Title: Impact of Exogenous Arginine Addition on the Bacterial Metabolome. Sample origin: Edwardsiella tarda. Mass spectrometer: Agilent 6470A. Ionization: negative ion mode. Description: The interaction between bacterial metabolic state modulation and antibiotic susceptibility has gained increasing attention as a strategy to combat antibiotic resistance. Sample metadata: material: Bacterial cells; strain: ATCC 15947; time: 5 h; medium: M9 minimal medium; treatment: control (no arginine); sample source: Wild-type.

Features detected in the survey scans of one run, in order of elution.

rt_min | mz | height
9.29 | 524.300 | 1.5e6
9.29 | 506.286 | 5.1e6
9.29 | 110.494 | 3.8e6
9.29 | 1351.808 | 2.9e6
9.29 | 424.848 | 1.3e6
9.29 | 437.230 | 1.0e6
9.30 | 422.266 | 4.8e6
9.30 | 951.546 | 4.4e6
9.30 | 311.168 | 8.3e5
9.31 | 562.208 | 2.4e6
9.31 | 890.534 | 9.9e5
9.32 | 520.303 | 6.3e6
9.32 | 423.835 | 4.9e6
9.32 | 423.819 | 2.3e6
9.32 | 116.076 | 2.0e6
9.32 | 519.166 | 1.2e6
9.32 | 902.544 | 1.1e6
9.32 | 110.610 | 8.4e5
9.34 | 167.010 | 4.0e6
9.34 | 908.504 | 2.8e6
9.34 | 523.163 | 1.5e6
9.34 | 253.141 | 8.8e5
9.34 | 418.868 | 7.8e5
9.35 | 494.288 | 5.2e6
9.35 | 422.073 | 3.1e6
9.35 | 422.281 | 1.7e6
9.35 | 578.219 | 1.5e6
9.35 | 506.213 | 1.5e6
9.35 | 579.269 | 1.1e6
9.35 | 629.356 | 9.7e5
9.35 | 583.351 | 6.4e6
9.35 | 851.530 | 2.2e6
9.35 | 638.312 | 2.0e6
9.35 | 420.665 | 2.0e6
9.35 | 118.926 | 1.3e6
9.35 | 1339.806 | 9.9e5
9.35 | 895.156 | 9.0e5
9.35 | 117.924 | 7.5e5
9.35 | 119.824 | 7.2e5
9.36 | 119.573 | 2.7e6
9.36 | 819.486 | 2.1e6
9.36 | 818.468 | 1.5e6
9.36 | 463.265 | 1.4e6
9.36 | 927.548 | 1.2e6
9.36 | 105.810 | 9.5e5
9.36 | 1327.807 | 9.4e5
9.36 | 105.563 | 9.1e5
9.36 | 130.916 | 7.7e5
9.37 | 552.202 | 5.6e6
9.37 | 113.072 | 5.2e6
9.37 | 113.320 | 2.8e6
9.37 | 464.466 | 2.7e6
9.37 | 896.505 | 2.4e6
9.37 | 109.087 | 1.4e6
9.37 | 113.323 | 1.2e6
9.37 | 119.576 | 1.1e6
9.37 | 656.240 | 1.1e6
9.37 | 848.504 | 9.1e5
9.38 | 418.676 | 2.2e6
9.38 | 865.463 | 1.9e6
9.38 | 893.157 | 1.1e6
9.38 | 408.224 | 9.8e5
9.38 | 486.951 | 9.0e5
9.38 | 882.572 | 8.1e5
9.39 | 462.262 | 5.7e6
9.39 | 475.291 | 3.4e6
9.39 | 588.254 | 2.5e6
9.39 | 423.819 | 1.9e6
9.39 | 480.272 | 1.8e6
9.39 | 285.207 | 1.3e6
9.39 | 614.269 | 9.3e5
9.40 | 117.927 | 4.7e6
9.40 | 544.268 | 3.4e6
9.40 | 534.284 | 3.3e6
9.40 | 467.298 | 2.7e6
9.40 | 422.392 | 2.2e6
9.40 | 421.173 | 1.9e6
9.40 | 479.195 | 1.0e6
9.40 | 582.282 | 8.8e5
9.41 | 433.235 | 4.3e6
9.41 | 453.200 | 1.4e6
9.41 | 132.947 | 8.7e5
9.41 | 480.960 | 8.0e5
9.41 | 353.200 | 7.3e5
9.42 | 557.210 | 4.6e6
9.42 | 407.219 | 4.4e6
9.42 | 479.260 | 2.1e6
9.42 | 625.199 | 2.1e6
9.42 | 482.957 | 1.5e6
9.42 | 114.003 | 8.5e5
9.42 | 446.905 | 8.1e5
9.42 | 102.931 | 7.8e5
9.42 | 528.308 | 7.5e5
9.42 | 656.885 | 7.0e5
9.43 | 676.287 | 5.4e6
9.43 | 384.935 | 3.6e6
9.43 | 495.307 | 3.2e6
9.43 | 463.207 | 1.7e6
9.43 | 374.290 | 1.4e6
9.43 | 242.943 | 1.4e6
